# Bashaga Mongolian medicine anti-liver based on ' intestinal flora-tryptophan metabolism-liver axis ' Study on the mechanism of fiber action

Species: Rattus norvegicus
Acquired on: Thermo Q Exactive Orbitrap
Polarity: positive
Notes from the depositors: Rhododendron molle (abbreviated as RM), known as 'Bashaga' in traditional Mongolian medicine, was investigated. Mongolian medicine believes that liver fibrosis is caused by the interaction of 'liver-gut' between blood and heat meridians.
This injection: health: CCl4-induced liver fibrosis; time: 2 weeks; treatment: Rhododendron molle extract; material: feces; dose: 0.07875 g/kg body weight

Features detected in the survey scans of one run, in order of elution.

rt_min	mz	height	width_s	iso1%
5.44	194.9753	3.2e5	86	-
5.44	227.1794	2.6e5	22	-
5.48	416.3147	1.8e6	9	-
5.48	461.3621	1.5e6	9	39
5.48	484.3625	1.2e6	6	-
5.48	219.1743	1.0e6	21	-
5.48	531.2733	9.6e5	13	-
5.48	181.0144	5.7e5	58	-
5.48	395.3307	5.7e5	19	-
5.48	146.9804	5.5e5	80	-
5.48	191.1430	5.5e5	9	-
5.48	192.9764	5.4e5	35	-
5.48	432.3189	5.3e5	15	-
5.48	237.1848	5.2e5	9	-
5.48	412.2329	5.2e5	13	-
5.48	500.3062	5.0e5	25	-
5.48	518.2788	4.9e5	13	-
5.48	401.2301	4.8e5	11	-
5.48	112.9788	4.1e5	60	-
5.48	183.0805	4.0e5	78	-
5.48	531.2924	4.0e5	9	-
5.48	515.2771	3.9e5	15	-
5.48	487.2834	3.1e5	13	-
5.48	371.3154	3.1e5	54	-
5.48	509.3087	2.9e5	11	-
5.51	427.3201	2.0e6	21	28
5.51	489.3192	1.7e6	17	-
5.51	371.3262	1.6e6	19	24
5.51	447.3102	1.5e6	13	36
5.51	432.7866	1.2e6	9	-
5.51	141.9835	1.1e6	150	-
5.51	359.3259	1.1e6	9	-
5.51	459.3100	9.8e5	36	43
5.51	324.2015	9.8e5	9	-
5.51	190.9794	8.8e5	109	-
5.51	529.2738	8.6e5	11	-
5.51	107.0856	8.2e5	15	-
5.51	460.2869	7.9e5	11	-
5.51	533.3451	7.1e5	17	-
5.51	469.2930	7.0e5	19	-
5.51	105.0701	6.7e5	13	-
5.51	217.1588	6.7e5	21	-
5.51	243.1743	6.3e5	9	-
5.51	485.2882	6.3e5	11	-
5.51	263.2005	5.4e5	21	-
5.51	513.3184	5.1e5	19	-
5.51	531.3296	4.4e5	21	-
5.51	463.2664	4.4e5	11	-
5.51	525.3178	4.2e5	11	-
5.51	527.3343	3.8e5	30	-
5.51	529.3133	3.6e5	19	-
5.51	400.3288	3.6e5	41	-
5.51	547.3240	3.5e5	26	-
5.51	447.2720	3.4e5	15	-
5.55	437.3024	1.7e6	15	-
5.55	223.1328	1.4e6	8	-
5.55	415.3203	1.4e6	13	-
5.55	531.3656	1.0e6	47	30
5.55	473.2887	9.5e5	11	-
5.55	514.3219	9.0e5	11	-
5.55	329.1575	6.6e5	9	-
5.55	502.3224	5.5e5	19	-
5.55	519.2772	4.9e5	15	-
5.55	393.3086	4.5e5	11	-
5.58	620.3186	7.3e5	15	-
5.58	427.2451	6.4e5	8	-
5.58	545.3444	5.9e5	42	-
5.58	149.9528	2.9e5	55	-
5.58	579.3505	2.9e5	23	-
5.62	413.2662	2.4e6	6	-
5.62	357.2356	2.1e6	12	-
5.62	487.3037	2.0e6	19	-
5.62	332.3151	2.0e6	15	-
5.62	619.4098	1.9e6	6	-
5.62	449.2189	1.9e6	10	-
5.62	443.2406	1.8e6	10	-
5.62	229.1586	1.8e6	21	-
5.62	163.1117	1.6e6	12	-
5.62	109.1014	1.3e6	8	-
5.62	628.9320	1.3e6	15	101
5.62	529.3499	1.0e6	34	-
5.62	287.2003	9.7e5	23	-
5.62	308.2943	9.4e5	8	-
5.62	515.2974	4.9e5	21	-
5.62	415.2827	4.9e5	10	-
5.62	171.1168	4.8e5	23	-
5.62	273.1847	4.8e5	13	-
5.62	225.1637	4.4e5	11	-
5.62	447.3465	4.0e5	124	-
5.62	115.0545	3.7e5	17	-
5.62	153.0910	3.5e5	30	-
5.62	155.1066	3.4e5	19	-
5.65	125.9864	2.5e6	71	-
5.65	616.4057	2.4e6	8	71
5.65	501.3191	2.4e6	17	-
5.65	497.3242	2.3e6	12	23
5.65	209.1535	2.2e6	8	-
5.65	599.4148	2.2e6	10	102
5.65	169.1223	2.2e6	8	-
5.65	217.1951	2.1e6	8	-
5.65	617.4065	2.1e6	8	-
5.65	193.1223	2.1e6	8	-
5.65	249.1847	2.1e6	19	-
5.65	167.1067	2.0e6	8	-
5.65	291.2315	2.0e6	8	-
5.65	823.5382	2.0e6	15	44
5.65	145.1012	1.8e6	19	-
5.65	326.3051	1.8e6	8	-
5.65	812.5522	1.7e6	6	87
5.65	805.5270	1.7e6	8	28
5.65	315.2322	1.6e6	8	-
5.65	297.2572	1.6e6	12	-
5.65	211.1481	1.6e6	10	-
5.65	131.0856	1.5e6	10	-
5.65	173.1324	1.5e6	10	-
5.65	488.2456	1.5e6	10	25
5.65	796.5744	1.5e6	8	78
5.65	437.3382	1.4e6	8	-
5.65	398.3056	1.4e6	8	-
5.65	472.2735	1.3e6	15	-
5.65	442.3398	1.3e6	15	-
5.65	499.3033	1.3e6	30	-
5.65	241.1949	1.3e6	10	-
5.65	177.1274	1.3e6	10	-
5.65	189.1273	1.2e6	12	-
5.65	151.1118	1.2e6	10	-
5.65	257.1897	1.2e6	12	-
5.65	205.1588	1.2e6	10	-
5.65	394.2629	1.2e6	10	-
5.65	816.0559	1.0e6	8	-
5.65	417.3361	9.9e5	19	-
5.65	179.1065	9.9e5	8	-
5.65	143.0856	9.7e5	17	-
5.65	464.3579	9.7e5	12	-
5.65	601.4323	9.7e5	12	-
5.65	223.1692	9.6e5	21	-
5.65	273.2211	8.7e5	10	-
5.65	443.2775	8.6e5	12	-
5.65	787.5157	5.1e5	8	-
5.65	481.2929	4.8e5	12	-
5.65	581.3656	4.2e5	13	-
5.65	123.1170	4.1e5	17	-
5.65	519.3296	3.5e5	10	-
5.65	128.0622	2.6e5	15	-
5.65	168.0162	2.3e5	36	-
5.69	600.4300	1.3e6	8	-
5.69	515.3345	1.0e6	36	-
5.69	513.3552	8.6e5	15	-
5.69	517.3504	8.3e5	15	-
5.69	403.2467	7.6e5	21	-
5.69	255.2104	7.2e5	17	-
5.69	454.2621	6.7e5	17	-
5.69	117.0702	5.9e5	17	-
5.69	215.1430	3.6e5	12	-
5.69	543.3289	2.5e5	51	-
5.72	495.3082	1.3e6	8	-
5.72	381.3156	8.5e5	15	-
5.72	445.2941	7.4e5	25	-
5.72	259.2054	5.2e5	17	-
5.72	487.2369	4.7e5	23	-
5.72	435.3466	4.4e5	15	-
5.72	165.1275	3.6e5	8	-
5.72	584.3266	3.6e5	10	-
5.72	161.0961	2.6e5	36	-
5.76	158.1540	2.2e6	8	-
5.76	317.2474	2.2e6	8	-
5.76	445.3309	1.3e6	23	33
5.76	448.3232	7.5e5	6	-
5.76	151.0353	7.0e5	51	-
5.76	483.3445	4.7e5	10	-
5.76	193.1588	3.8e5	13	-
5.76	442.3026	2.8e5	23	-
5.76	444.3189	2.5e5	32	-
5.79	318.1591	2.1e6	11	50
5.79	305.1856	1.4e6	11	-
5.79	432.3100	1.4e6	8	-
5.79	293.1860	6.2e5	9	-
5.79	658.3277	4.2e5	11	-
5.79	104.5074	3.5e5	82	-
5.79	755.4894	3.3e5	9	-
5.79	110.5219	3.2e5	15	-
5.79	162.0550	3.2e5	25	-
5.79	194.9752	2.9e5	58	-
5.83	488.3732	2.4e6	9	-
5.83	470.3629	1.6e6	11	-
5.83	330.3001	1.4e6	11	-
5.83	433.3309	9.4e5	13	-
5.83	593.3321	7.5e5	11	-
5.83	506.3842	7.3e5	9	-
5.83	751.3706	4.8e5	17	-
5.83	454.3398	4.1e5	11	-
5.83	316.2843	4.0e5	13	-
5.83	513.2996	3.8e5	9	-
5.83	435.3255	3.8e5	19	-
5.83	298.2743	3.0e5	11	-
5.83	311.6980	2.7e5	11	-
5.83	463.2883	2.7e5	9	-
5.86	225.1485	1.1e6	9	-
5.86	239.1429	1.0e6	15	-
5.86	248.1485	9.9e5	9	-
5.86	518.2791	6.3e5	9	-
5.86	401.3388	5.9e5	11	-
5.86	111.5219	4.3e5	47	-
5.86	505.3512	3.9e5	11	-
5.86	115.0159	3.6e5	82	-
5.86	531.2732	3.2e5	11	-
5.86	171.0345	3.2e5	21	-
5.86	257.1536	3.2e5	11	-
5.90	558.3847	2.0e6	13	28
5.90	431.2768	1.2e6	9	-
5.90	522.3578	1.2e6	13	38
5.90	327.2683	9.5e5	13	-
5.90	258.2792	7.6e5	11	-
5.90	317.6799	6.8e5	13	-
5.90	504.3458	6.4e5	11	-
5.90	383.3301	5.8e5	21	-
5.90	746.4160	4.7e5	17	-
5.90	200.2272	3.4e5	13	-
5.90	302.1856	2.4e5	21	-
5.90	245.1536	2.3e5	15	-
5.90	427.2842	2.3e5	15	-
5.90	237.1484	2.1e5	13	-
5.90	475.3050	1.9e5	11	-
5.90	112.5197	1.8e5	13	-
5.93	443.2884	1.6e6	13	37
5.93	413.2663	1.5e6	9	-
5.93	437.3048	1.3e6	13	33
5.93	143.0397	1.2e6	64	-
5.93	331.6773	7.5e5	8	-
5.93	114.0174	5.6e5	94	-
5.93	470.2757	5.5e5	15	-
5.93	466.3349	5.0e5	23	-
5.93	309.2056	4.5e5	8	-
5.93	563.3386	4.0e5	9	-
5.93	276.6591	4.0e5	15	-
5.93	103.5080	3.9e5	84	-
5.93	200.2460	3.2e5	78	-
5.93	465.3001	3.2e5	9	-
5.93	274.2739	3.0e5	15	-
5.93	423.2890	2.7e5	13	-
5.93	173.9818	2.1e5	80	-
5.93	500.3423	2.1e5	13	-
5.93	213.0113	2.0e5	11	-
5.93	603.3647	1.9e5	21	-
5.93	464.3195	1.8e5	11	-
5.93	166.9908	1.8e5	17	-
5.93	409.2566	1.6e5	11	-
5.97	141.9587	1.9e6	8	-
5.97	284.3311	1.7e6	13	20
5.97	172.9564	1.6e6	11	-
5.97	152.9949	1.5e6	8	-
5.97	138.9954	1.4e6	13	-
5.97	123.0406	1.3e6	86	-
5.97	196.0169	1.2e6	8	-
5.97	131.5336	1.2e6	26	-
5.97	128.9509	1.1e6	8	-
5.97	184.9856	1.1e6	8	-
5.97	109.0228	1.1e6	8	-
5.97	351.3371	9.8e5	8	-
5.97	171.9930	9.6e5	11	-
5.97	277.1798	9.2e5	11	-
5.97	165.9830	9.0e5	28	-
5.97	475.2514	8.9e5	8	-
5.97	470.2596	8.3e5	13	-
5.97	115.9644	8.3e5	8	-
5.97	158.9862	8.0e5	17	-
5.97	111.5222	7.3e5	26	-
5.97	223.9884	6.6e5	82	-
5.97	486.2301	6.4e5	8	-
5.97	155.9907	6.0e5	11	-
5.97	130.9666	5.2e5	19	-
5.97	153.9934	4.9e5	17	-
5.97	143.9810	4.9e5	15	-
5.97	111.9848	4.9e5	8	-
5.97	315.2318	4.7e5	11	-
5.97	153.0110	4.1e5	36	-
5.97	388.3056	3.9e5	19	-
5.97	262.1437	3.9e5	6	-
5.97	399.2128	3.9e5	8	-
5.97	199.9879	3.7e5	32	-
5.97	118.1230	3.5e5	19	-
5.97	186.9811	3.5e5	15	-
5.97	158.9614	3.3e5	84	-
5.97	200.2459	3.1e5	26	-
5.97	411.2892	2.7e5	19	-
5.97	158.0029	2.5e5	24	-
5.97	142.9765	2.4e5	15	-
5.97	401.2681	2.2e5	15	-
5.97	456.3553	1.9e5	19	-
6.00	396.3106	1.9e6	8	-
6.00	356.2946	1.4e6	8	-
6.00	244.6377	1.1e6	13	35
6.00	414.2974	9.7e5	8	-
6.00	316.3209	9.4e5	11	-
6.00	556.3632	8.8e5	8	-
6.00	235.6324	6.9e5	8	-
6.00	374.3044	6.1e5	8	-
6.00	392.3138	4.7e5	8	-
6.00	132.0809	4.3e5	15	-
6.00	537.3398	3.2e5	21	-
6.00	263.1641	3.1e5	13	-
6.00	412.2537	2.3e5	9	-
6.00	349.2373	2.2e5	11	-
6.00	165.0911	2.0e5	17	-
6.00	333.2053	2.0e5	11	-
6.00	289.1797	1.8e5	17	-
6.00	313.2370	1.6e5	17	-
6.04	226.1226	2.3e6	9	-
6.04	337.2520	2.1e6	13	21
6.04	439.3568	1.4e6	11	35
6.04	369.3474	1.1e6	6	-
6.04	107.0860	8.8e5	17	-
6.04	421.3456	4.2e5	23	-
6.04	427.3571	3.9e5	23	-
6.04	195.9936	2.1e5	19	-
6.04	351.2147	1.9e5	26	-
6.04	121.9581	1.9e5	82	-
6.08	332.3158	2.5e6	9	-
6.08	356.2794	1.6e6	9	-
6.08	582.3419	9.8e5	9	-
6.08	302.2910	8.1e5	11	-
6.08	261.2211	7.6e5	9	-
6.08	301.2525	5.4e5	28	-
6.08	172.1696	5.0e5	11	-
6.08	200.2278	3.9e5	43	-
6.08	283.2421	3.7e5	15	-
6.08	432.3197	3.3e5	17	-
6.08	372.2616	3.0e5	32	-
6.08	533.3812	2.1e5	24	-
6.11	469.3312	2.5e6	15	37
6.11	393.3084	2.4e6	11	-
6.11	268.2634	2.0e6	9	-
6.11	406.3428	1.3e6	9	-
6.11	572.3636	1.2e6	13	29
6.11	403.2954	1.1e6	13	29
6.11	329.2474	1.1e6	11	-
6.11	272.2947	1.0e6	13	-
6.11	451.3203	9.2e5	17	33
6.11	156.1204	8.6e5	79	-
6.11	254.2843	5.2e5	11	-
6.11	437.3407	4.8e5	28	-
6.11	577.3185	4.5e5	11	-
6.11	347.2581	3.9e5	9	-
6.11	240.2685	3.2e5	17	-
6.11	461.3622	2.5e5	38	-
6.11	409.3459	2.5e5	26	-
6.15	243.2107	2.0e6	15	17
6.15	397.3103	1.2e6	40	23
6.15	229.1950	1.1e6	17	-
6.15	387.2893	1.1e6	11	-
6.15	492.3533	8.6e5	11	-
6.15	382.2435	7.6e5	15	22
6.15	513.2998	6.5e5	15	-
6.15	369.2786	5.5e5	30	-
6.18	484.2752	1.4e6	11	-
6.18	415.2832	5.1e5	15	-
6.18	489.2299	4.8e5	15	-
6.18	299.2007	3.0e5	13	-
6.18	447.3094	2.8e5	71	-
6.18	387.1986	2.6e5	9	-
6.18	191.1431	2.2e5	17	-
6.22	415.3204	1.9e6	28	-
6.22	317.2474	1.5e6	11	-
6.22	441.3720	1.2e6	11	-
6.22	203.1795	1.0e6	15	-
6.22	193.1589	8.4e5	15	-
6.22	405.3145	8.1e5	13	-
6.22	304.2998	7.7e5	11	-
6.22	310.6904	7.6e5	11	-
6.22	231.1745	7.0e5	13	-
6.22	423.3619	6.4e5	11	-
6.22	586.3414	3.6e5	9	-
6.22	263.0815	3.3e5	11	-
6.22	285.2424	2.8e5	9	-
6.22	220.1543	2.3e5	73	-
6.22	239.1640	2.2e5	17	-
6.22	475.3052	1.6e5	39	-
6.26	248.1484	2.4e6	17	38
6.26	421.3081	2.4e6	19	27
6.26	475.3400	2.3e6	9	27
6.26	321.2575	2.2e6	15	25
6.26	135.1169	2.2e6	11	-
6.26	281.2474	1.9e6	17	27
6.26	175.1482	1.8e6	17	19
6.26	215.1795	1.7e6	15	18
6.26	147.1169	1.6e6	15	-
6.26	247.1692	1.6e6	11	-
6.26	133.1013	1.4e6	15	-
6.26	333.1670	1.4e6	9	-
6.26	524.3713	1.3e6	9	24
6.26	201.1638	1.2e6	15	-
6.26	245.2263	1.2e6	9	-
6.26	261.1848	1.1e6	15	-
6.26	317.2685	1.0e6	9	-
6.26	249.1849	1.0e6	13	-
6.26	426.4050	1.0e6	13	-
6.26	121.1014	9.7e5	13	-
6.26	481.3290	9.2e5	9	-
6.26	219.1744	9.2e5	15	-
6.26	187.1482	8.8e5	15	-
